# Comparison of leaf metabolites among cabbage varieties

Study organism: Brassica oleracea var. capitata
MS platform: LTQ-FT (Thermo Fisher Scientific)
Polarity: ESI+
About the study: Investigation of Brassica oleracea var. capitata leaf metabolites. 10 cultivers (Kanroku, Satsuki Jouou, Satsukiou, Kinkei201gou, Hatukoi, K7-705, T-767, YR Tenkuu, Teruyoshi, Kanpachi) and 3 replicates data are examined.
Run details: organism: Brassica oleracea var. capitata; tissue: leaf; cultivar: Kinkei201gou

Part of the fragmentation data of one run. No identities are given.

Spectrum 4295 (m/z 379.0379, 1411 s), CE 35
TOP (50-100%): 310.9332. HIGH (20-50%): 309.9225.

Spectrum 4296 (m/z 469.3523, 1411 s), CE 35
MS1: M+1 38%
TOP (50-100%): 339.8969	427.7855	445.7016	451.4193	453.3038	460.8274. HIGH (20-50%): 184.0332	318.8057	353.1552	357.0019	362.1007	389.3424	424.1617	426.2906	440.8579	460.0707. MID (5-20%): 425.3219	442.2461.

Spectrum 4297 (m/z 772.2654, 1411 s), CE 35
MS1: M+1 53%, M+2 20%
TOP (50-100%): 369.1550	531.0164. MID (5-20%): 530.3874	554.0652. LOW (0-5%): 281.0197	290.8151	350.9263	456.9945	610.3692	735.4050	753.4091.

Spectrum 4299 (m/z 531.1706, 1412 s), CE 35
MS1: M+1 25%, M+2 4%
TOP (50-100%): 207.0841	368.9811. HIGH (20-50%): 351.0712. MID (5-20%): 175.1757. LOW (0-5%): 291.0293.

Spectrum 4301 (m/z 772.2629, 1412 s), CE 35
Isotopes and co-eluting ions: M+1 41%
TOP (50-100%): 369.1365	530.9653. MID (5-20%): 351.0289	736.9382. LOW (0-5%): 339.1134	416.8833	531.8153	609.5433	727.5482.

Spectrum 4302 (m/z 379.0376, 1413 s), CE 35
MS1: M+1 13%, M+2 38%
TOP (50-100%): 310.9853. HIGH (20-50%): 309.9940.

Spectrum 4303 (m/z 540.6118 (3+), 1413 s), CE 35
TOP (50-100%): 522.3209	639.3958	736.2872. HIGH (20-50%): 224.6586	340.1794	411.1823	412.3876	485.5250	497.1237	510.3113	523.3334	532.3102. MID (5-20%): 321.0363	337.5389	450.1971	530.3365	744.6509	808.7851.

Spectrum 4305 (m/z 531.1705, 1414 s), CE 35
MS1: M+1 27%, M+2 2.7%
TOP (50-100%): 207.1030	369.0797. HIGH (20-50%): 350.9809. MID (5-20%): 175.1358. LOW (0-5%): 225.1461	291.1049.

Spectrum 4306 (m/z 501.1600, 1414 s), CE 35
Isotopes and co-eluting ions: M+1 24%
TOP (50-100%): 177.1162	339.0043. HIGH (20-50%): 321.1521. MID (5-20%): 145.1379.

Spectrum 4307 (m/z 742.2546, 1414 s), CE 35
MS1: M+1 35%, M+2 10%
TOP (50-100%): 500.9583. HIGH (20-50%): 339.0669	530.9154	644.6873. MID (5-20%): 321.3391	368.7225	369.3506	389.1440	457.4524	469.2068	528.9394	538.2091	579.4235	607.1498	654.8084	655.7062	693.2643	724.2541.

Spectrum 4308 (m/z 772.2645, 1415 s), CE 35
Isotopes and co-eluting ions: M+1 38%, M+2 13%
TOP (50-100%): 530.9015. HIGH (20-50%): 369.0817. MID (5-20%): 351.0879. LOW (0-5%): 531.7464	553.3833	609.2358	737.0704.

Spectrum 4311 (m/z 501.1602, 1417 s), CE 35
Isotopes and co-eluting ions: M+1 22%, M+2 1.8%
TOP (50-100%): 177.0734	338.9943. HIGH (20-50%): 321.0862. LOW (0-5%): 145.0331	195.0855.

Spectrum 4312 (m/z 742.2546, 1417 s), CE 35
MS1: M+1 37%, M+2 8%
TOP (50-100%): 501.0351. HIGH (20-50%): 339.0468	530.9667. MID (5-20%): 321.1498	368.9570	562.3672	599.5906	644.4958	655.6555	693.4362	707.0107. LOW (0-5%): 384.8453	536.5597	606.0693	607.6005	613.2531	696.0816	724.3502.

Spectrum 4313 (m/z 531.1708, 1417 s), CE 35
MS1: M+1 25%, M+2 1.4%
TOP (50-100%): 207.0922	369.0482. HIGH (20-50%): 350.9897. MID (5-20%): 175.1322. LOW (0-5%): 225.1540	291.2355.

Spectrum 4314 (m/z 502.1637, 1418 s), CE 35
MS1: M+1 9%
TOP (50-100%): 177.0704	178.1378	339.9839. HIGH (20-50%): 322.1970	339.0052. MID (5-20%): 145.0161	321.1334. LOW (0-5%): 146.1564.

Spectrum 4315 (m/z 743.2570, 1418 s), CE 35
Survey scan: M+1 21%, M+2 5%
TOP (50-100%): 607.2923	655.8555	693.8217. HIGH (20-50%): 684.8263	694.4244	704.4804. MID (5-20%): 363.2529	502.0074	529.3222	585.5475	605.2614	608.4134	626.3920	646.7652	648.3945	656.4839	721.7114	727.7410.

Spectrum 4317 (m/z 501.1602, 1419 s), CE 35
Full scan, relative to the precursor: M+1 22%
TOP (50-100%): 177.0896	339.0750. HIGH (20-50%): 321.0645. MID (5-20%): 145.1505. LOW (0-5%): 195.1359	261.1593.

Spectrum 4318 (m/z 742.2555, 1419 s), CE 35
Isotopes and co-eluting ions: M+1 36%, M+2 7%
TOP (50-100%): 500.8642. HIGH (20-50%): 338.9731. MID (5-20%): 557.0626	560.4092	577.1778	579.2327	605.2340	607.6973	667.7728	693.3401. LOW (0-5%): 378.0819	440.3309	497.0469	513.4827	530.4992	626.6310	644.4522	655.5099.

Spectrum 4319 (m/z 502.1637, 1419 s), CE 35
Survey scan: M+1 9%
TOP (50-100%): 177.0774	178.1710	340.0393. HIGH (20-50%): 322.1964	339.0058. MID (5-20%): 321.1149. LOW (0-5%): 145.1367	146.1132	262.0155.

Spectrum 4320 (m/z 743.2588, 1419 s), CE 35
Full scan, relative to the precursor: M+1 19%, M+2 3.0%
TOP (50-100%): 607.2715	656.1525	693.6188. HIGH (20-50%): 680.1909. MID (5-20%): 312.2318	338.9367	475.5715	502.1395	560.8575	567.1411	581.3062	608.1017	694.3225	700.6390	719.3655	725.2170	727.9107	731.2075.

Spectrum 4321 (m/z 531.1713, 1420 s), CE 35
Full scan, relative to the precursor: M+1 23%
TOP (50-100%): 207.1596	369.0460. HIGH (20-50%): 351.1208. MID (5-20%): 175.1246. LOW (0-5%): 291.0192	513.1392.

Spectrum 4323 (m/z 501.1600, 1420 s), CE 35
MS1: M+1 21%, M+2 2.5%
TOP (50-100%): 177.1830	339.0185. HIGH (20-50%): 321.0225. MID (5-20%): 145.0573.

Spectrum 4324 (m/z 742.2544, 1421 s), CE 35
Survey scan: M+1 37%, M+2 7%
TOP (50-100%): 501.0450. HIGH (20-50%): 338.9703. MID (5-20%): 489.3923	562.4804	607.4004	646.4378	655.7734	679.9031	693.0240	716.4866. LOW (0-5%): 336.1288	440.1613	515.9955	538.0755	587.7974	676.6198	693.9114	722.3762.

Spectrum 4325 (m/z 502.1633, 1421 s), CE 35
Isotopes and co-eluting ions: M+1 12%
TOP (50-100%): 177.0657	178.0351	340.0162. HIGH (20-50%): 322.1452	339.0637. MID (5-20%): 321.0832. LOW (0-5%): 145.1628	146.1746	261.1268	262.1689.

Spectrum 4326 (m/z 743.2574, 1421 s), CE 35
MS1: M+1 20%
TOP (50-100%): 607.2215	656.2380	693.8160. MID (5-20%): 448.9133	491.5712	501.1715	502.1428	588.5995	608.3633	609.3646	620.3879	646.4266	661.7897	680.0583	727.6658	728.5084. LOW (0-5%): 610.4514	626.3668.

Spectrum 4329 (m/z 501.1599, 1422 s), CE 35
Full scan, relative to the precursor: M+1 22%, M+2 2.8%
TOP (50-100%): 177.1035	339.0768. HIGH (20-50%): 321.0585. MID (5-20%): 145.1435. LOW (0-5%): 195.0260.

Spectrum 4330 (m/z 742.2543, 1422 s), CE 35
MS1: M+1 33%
TOP (50-100%): 501.0011. HIGH (20-50%): 600.4752	625.5571	655.1819	680.1622	684.0150	692.6658	723.2033. MID (5-20%): 339.0326	372.9868	441.4993	577.3980	601.1288	612.5473	684.6725	691.3609	695.7896	724.0408.

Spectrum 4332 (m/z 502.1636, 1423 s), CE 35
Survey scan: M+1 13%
TOP (50-100%): 177.1182	178.1343	340.1078. HIGH (20-50%): 322.0680	339.0536. MID (5-20%): 146.1219	321.0114. LOW (0-5%): 145.1210	262.1284.

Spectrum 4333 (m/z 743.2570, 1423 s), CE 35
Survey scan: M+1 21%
TOP (50-100%): 607.2021	655.9336	693.4485. HIGH (20-50%): 608.1868	681.0814. MID (5-20%): 502.1580	601.4127	609.3475	647.1600	656.7454	657.5162	665.7769	685.0134	694.2662	697.1305	710.9959	727.5674	728.5204.

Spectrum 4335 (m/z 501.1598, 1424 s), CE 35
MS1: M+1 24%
TOP (50-100%): 177.0461	339.0130. HIGH (20-50%): 321.1405. MID (5-20%): 145.1321. LOW (0-5%): 195.0833	261.0185.

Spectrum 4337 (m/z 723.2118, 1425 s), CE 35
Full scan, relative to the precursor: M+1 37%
TOP (50-100%): 355.0180	369.0267. HIGH (20-50%): 207.1658. MID (5-20%): 337.1602	351.0795	561.2378. LOW (0-5%): 432.2338	680.5331.

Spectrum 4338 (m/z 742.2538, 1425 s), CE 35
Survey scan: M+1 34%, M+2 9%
TOP (50-100%): 360.0959	500.1486	501.1377	599.5023	600.8998	607.3062	625.3950	655.7159	693.6077	698.4911	723.9911. HIGH (20-50%): 321.1035	428.9070	598.6298	608.3441	627.2391	628.5757	668.9868.

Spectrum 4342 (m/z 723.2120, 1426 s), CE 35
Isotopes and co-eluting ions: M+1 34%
TOP (50-100%): 355.0370	369.0963. HIGH (20-50%): 207.1006. MID (5-20%): 351.0872	561.2916. LOW (0-5%): 337.1135	368.3839	497.1522	513.4122	667.0267	680.2662	704.4388.

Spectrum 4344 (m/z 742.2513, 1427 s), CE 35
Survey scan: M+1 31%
TOP (50-100%): 501.0065. HIGH (20-50%): 452.3348	607.3740	655.7648	693.2410. MID (5-20%): 339.0960	421.4428	557.9664	593.2899	600.5916	606.7089	656.3664	681.3134	682.0708	696.2368	720.9501	724.3387	738.6748.

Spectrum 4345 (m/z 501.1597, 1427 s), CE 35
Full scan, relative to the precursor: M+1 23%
TOP (50-100%): 177.0589	339.0640. HIGH (20-50%): 321.1455. MID (5-20%): 145.0250.

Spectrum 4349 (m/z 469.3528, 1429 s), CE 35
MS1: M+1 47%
TOP (50-100%): 451.3127. HIGH (20-50%): 184.2145. MID (5-20%): 185.1763	190.1484	361.4386	388.2758	411.4621	452.2910. LOW (0-5%): 335.0797	338.6679	340.2255	386.7607	396.2068	397.4178	409.2808	412.9600	422.9048	457.7413.

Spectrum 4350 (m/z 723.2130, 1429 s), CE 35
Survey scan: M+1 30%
TOP (50-100%): 355.1242	369.0833. HIGH (20-50%): 207.0066. MID (5-20%): 317.2632	337.0699	351.0323	497.4800	656.6740	680.7130	704.3948	705.4268. LOW (0-5%): 412.1063	481.3091	485.5065	514.3110	561.3318	675.7888	692.9941.

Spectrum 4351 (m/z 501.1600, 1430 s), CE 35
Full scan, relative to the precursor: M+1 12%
TOP (50-100%): 177.1619	339.0422. HIGH (20-50%): 321.0398. MID (5-20%): 145.1080.

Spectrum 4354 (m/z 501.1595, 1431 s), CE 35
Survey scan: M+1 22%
TOP (50-100%): 177.0995	339.0363. HIGH (20-50%): 321.1395. MID (5-20%): 145.0377. LOW (0-5%): 195.1509.

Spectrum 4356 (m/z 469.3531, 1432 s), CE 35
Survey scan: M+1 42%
TOP (50-100%): 451.3039. HIGH (20-50%): 310.0678. MID (5-20%): 184.2366	339.8271	403.0131	425.2675	433.2654	438.8550	452.1111	462.8842. LOW (0-5%): 289.1924	353.2539	379.1561	383.1982	388.0229	437.2190	454.1490	459.8891.

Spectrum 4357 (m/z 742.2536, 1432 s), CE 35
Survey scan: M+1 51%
TOP (50-100%): 501.0074. HIGH (20-50%): 338.9726. MID (5-20%): 606.1801	655.7939	693.2311	709.0773	724.0521	727.5740. LOW (0-5%): 321.0048	481.1952	516.8148	530.7404	550.3694	600.3426	682.1357	706.9611	707.7784	721.9373.

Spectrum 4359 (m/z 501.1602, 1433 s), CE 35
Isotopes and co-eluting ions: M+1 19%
TOP (50-100%): 177.0779	339.0036. HIGH (20-50%): 321.0517. LOW (0-5%): 145.0930.

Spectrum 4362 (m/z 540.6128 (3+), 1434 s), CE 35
TOP (50-100%): 378.7720	397.0020	497.6816	507.9722	512.2845	522.3156	523.2089	529.0317. HIGH (20-50%): 347.0585	363.8073	386.1508	435.1092	476.5948	479.9627	509.7441	524.8876	526.1957	586.3009.

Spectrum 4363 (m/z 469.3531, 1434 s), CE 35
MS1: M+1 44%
TOP (50-100%): 310.0833	451.1952. HIGH (20-50%): 404.9915. MID (5-20%): 184.1034	184.9886	191.1074	338.7963	371.3722	422.7471	423.3953	424.9303	432.3528	453.6869	460.3413. LOW (0-5%): 320.2422	412.1210	412.8835	448.8156.

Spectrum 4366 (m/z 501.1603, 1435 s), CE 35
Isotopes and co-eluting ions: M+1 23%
TOP (50-100%): 177.0693	339.1635. HIGH (20-50%): 321.0136. MID (5-20%): 145.0302.

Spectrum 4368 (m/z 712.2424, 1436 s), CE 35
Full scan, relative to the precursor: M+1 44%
TOP (50-100%): 501.0146	581.3007	599.4897	613.5189	693.6474	694.3791. HIGH (20-50%): 300.2574	463.3071	475.2197	525.5759	550.2781	568.3329	594.3542	596.3907	600.4534	614.5609	638.3582	682.8852.

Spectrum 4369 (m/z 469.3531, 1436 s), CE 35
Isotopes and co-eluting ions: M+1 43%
TOP (50-100%): 310.1155	451.1597. HIGH (20-50%): 456.7712. MID (5-20%): 309.3859	319.3165	324.9338	338.0770	340.0245	383.8082	406.0534	411.3247	413.2045	421.1472	425.2260	441.3864	449.0123	452.3355	455.2472.

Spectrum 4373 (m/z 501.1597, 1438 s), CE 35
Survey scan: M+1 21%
TOP (50-100%): 177.0737	339.1539. HIGH (20-50%): 321.0723. LOW (0-5%): 145.0220	195.0046.

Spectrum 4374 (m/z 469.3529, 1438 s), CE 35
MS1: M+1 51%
TOP (50-100%): 310.1945. HIGH (20-50%): 451.4035. MID (5-20%): 243.1302	276.2667	307.1029	318.0829	376.1363	381.4625	386.4504	395.3919	408.3339	423.4624	426.3116	447.0569. LOW (0-5%): 206.9621	304.3323	377.1963	387.6510.

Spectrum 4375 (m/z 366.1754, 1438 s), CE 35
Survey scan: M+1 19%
TOP (50-100%): 295.1724	313.1874	330.9410. HIGH (20-50%): 231.0670	269.0763. MID (5-20%): 105.1421	151.1249	209.2102	248.1842	248.9398	266.0216. LOW (0-5%): 113.1432	126.9430	135.1485	145.0590	226.0856	329.6603	351.1640.

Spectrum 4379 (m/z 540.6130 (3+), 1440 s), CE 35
TOP (50-100%): 404.4688	522.3284	523.1549	717.7940. HIGH (20-50%): 396.0588	468.2431	471.8824	481.3345	484.1302	504.8381	639.7466	735.3809. MID (5-20%): 184.0736	310.1560	408.4098	441.2924	454.8683	497.5129.

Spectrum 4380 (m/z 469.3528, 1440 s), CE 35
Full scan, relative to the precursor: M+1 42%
TOP (50-100%): 309.8794. HIGH (20-50%): 307.0317	339.9996	437.6830	442.8954	450.2434	451.2999. MID (5-20%): 304.1248	321.1690	350.1490	371.2164	377.0292	405.2612	407.3420	413.1498	433.3748	452.5162	453.4311.

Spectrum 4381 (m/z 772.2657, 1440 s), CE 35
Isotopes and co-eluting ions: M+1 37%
TOP (50-100%): 530.9109. HIGH (20-50%): 369.0036. MID (5-20%): 351.1627.

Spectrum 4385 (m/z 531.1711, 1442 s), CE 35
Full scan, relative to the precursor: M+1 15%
TOP (50-100%): 207.1705	368.9586. HIGH (20-50%): 351.2548. MID (5-20%): 174.9891. LOW (0-5%): 333.1336	513.5704.

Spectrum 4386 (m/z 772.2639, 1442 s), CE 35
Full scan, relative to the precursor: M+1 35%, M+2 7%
TOP (50-100%): 531.0037. HIGH (20-50%): 369.0292. MID (5-20%): 351.1256.

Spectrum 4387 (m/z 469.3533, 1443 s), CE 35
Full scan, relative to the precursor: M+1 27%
TOP (50-100%): 451.1776. HIGH (20-50%): 310.1425	411.1304. MID (5-20%): 245.1466	287.2568	291.1599	309.2400	355.0525	360.8236	378.7674	400.1275	409.0629	412.8288	425.3200	428.1559	432.7009	452.2022	460.1582.

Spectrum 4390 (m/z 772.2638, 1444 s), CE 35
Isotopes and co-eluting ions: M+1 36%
TOP (50-100%): 530.9273. HIGH (20-50%): 369.0188. MID (5-20%): 351.1004.

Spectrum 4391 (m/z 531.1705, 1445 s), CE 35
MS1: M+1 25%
TOP (50-100%): 207.1103	369.0870. HIGH (20-50%): 351.1653. MID (5-20%): 175.0850. LOW (0-5%): 291.2086.

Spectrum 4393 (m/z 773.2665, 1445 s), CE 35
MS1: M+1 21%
TOP (50-100%): 530.9763	532.0214. HIGH (20-50%): 368.9919	370.0039. MID (5-20%): 351.0945	352.0190. LOW (0-5%): 291.0795	737.8679.

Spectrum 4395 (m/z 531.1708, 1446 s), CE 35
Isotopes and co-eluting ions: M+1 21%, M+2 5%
TOP (50-100%): 207.1521	369.0105. HIGH (20-50%): 351.0493. MID (5-20%): 175.1717. LOW (0-5%): 225.1021	291.1106	333.1497.

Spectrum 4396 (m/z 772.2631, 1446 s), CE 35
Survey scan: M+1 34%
TOP (50-100%): 530.9066. HIGH (20-50%): 369.0277. MID (5-20%): 351.0129.

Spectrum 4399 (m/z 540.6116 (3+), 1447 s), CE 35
TOP (50-100%): 736.5365. HIGH (20-50%): 191.3301	462.4629	492.2151	496.2047	523.4028	679.9764	725.3867. MID (5-20%): 311.1984	327.3533	393.1786	407.2676	411.7753	449.3020	450.5979	497.3238	522.4018. LOW (0-5%): 271.3999.

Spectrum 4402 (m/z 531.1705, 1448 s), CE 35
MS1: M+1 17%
TOP (50-100%): 207.1248	369.1119. HIGH (20-50%): 351.1587. MID (5-20%): 175.0401. LOW (0-5%): 290.9625	513.1391.

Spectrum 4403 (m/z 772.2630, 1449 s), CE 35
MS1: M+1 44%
TOP (50-100%): 530.8850. HIGH (20-50%): 369.0223. MID (5-20%): 351.0727.

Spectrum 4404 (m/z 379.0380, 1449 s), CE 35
TOP (50-100%): 310.9813. HIGH (20-50%): 310.0303.

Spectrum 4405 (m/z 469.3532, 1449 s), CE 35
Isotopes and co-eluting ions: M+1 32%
TOP (50-100%): 451.3607. HIGH (20-50%): 215.8062	370.2598	452.3248. MID (5-20%): 269.0317	282.9764	331.1291	338.7264	340.0316	352.3224	371.3194	377.2203	389.0679	394.1372	395.4640	418.2512	441.3472	460.2202.

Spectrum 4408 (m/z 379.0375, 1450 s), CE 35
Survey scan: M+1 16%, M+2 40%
TOP (50-100%): 311.0200. HIGH (20-50%): 310.1216.

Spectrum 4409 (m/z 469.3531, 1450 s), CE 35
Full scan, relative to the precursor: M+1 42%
TOP (50-100%): 325.3421	427.3681	448.1598	451.3111. HIGH (20-50%): 246.8510	303.7911	310.1647	323.1881	337.0273	355.8358	357.1036	376.7802	395.1513	401.1378	416.8526	425.3613	445.2356	452.1917.

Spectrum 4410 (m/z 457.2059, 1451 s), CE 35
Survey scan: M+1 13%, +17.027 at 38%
TOP (50-100%): 438.8979. HIGH (20-50%): 191.1857. MID (5-20%): 209.0342	420.9242.

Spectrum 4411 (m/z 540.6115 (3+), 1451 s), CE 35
TOP (50-100%): 375.8078	736.3797. HIGH (20-50%): 509.5549	513.3447	516.2654	522.6328	718.4732. MID (5-20%): 184.1000	309.9680	351.3704	367.2711	374.3646	379.0758	413.9913	443.7254	468.6116	477.3963	555.2444.

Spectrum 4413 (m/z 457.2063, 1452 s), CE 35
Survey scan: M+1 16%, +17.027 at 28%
TOP (50-100%): 438.9292. HIGH (20-50%): 191.0979	421.1082. MID (5-20%): 133.0862	209.1242	402.9922. LOW (0-5%): 420.4515.

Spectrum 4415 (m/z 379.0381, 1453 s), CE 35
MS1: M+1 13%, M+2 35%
TOP (50-100%): 310.9666. HIGH (20-50%): 309.9822.

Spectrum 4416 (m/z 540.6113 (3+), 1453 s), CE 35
TOP (50-100%): 406.5403	466.7234	523.2802	736.4457. HIGH (20-50%): 400.0649	461.3427	465.2627	504.5859	505.6386	522.6194	680.0342. MID (5-20%): 205.0900	215.9636	386.0278	449.6682	462.2164	478.2799	479.6791.

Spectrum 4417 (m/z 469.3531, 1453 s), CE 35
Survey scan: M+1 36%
TOP (50-100%): 307.2517	333.1750	339.9440	404.2182	413.0739	423.4247	433.2956	437.2666	446.8299	451.1914	460.1567. HIGH (20-50%): 321.2294	338.8995	373.1574	374.3750	375.2535	449.5210	451.8812.
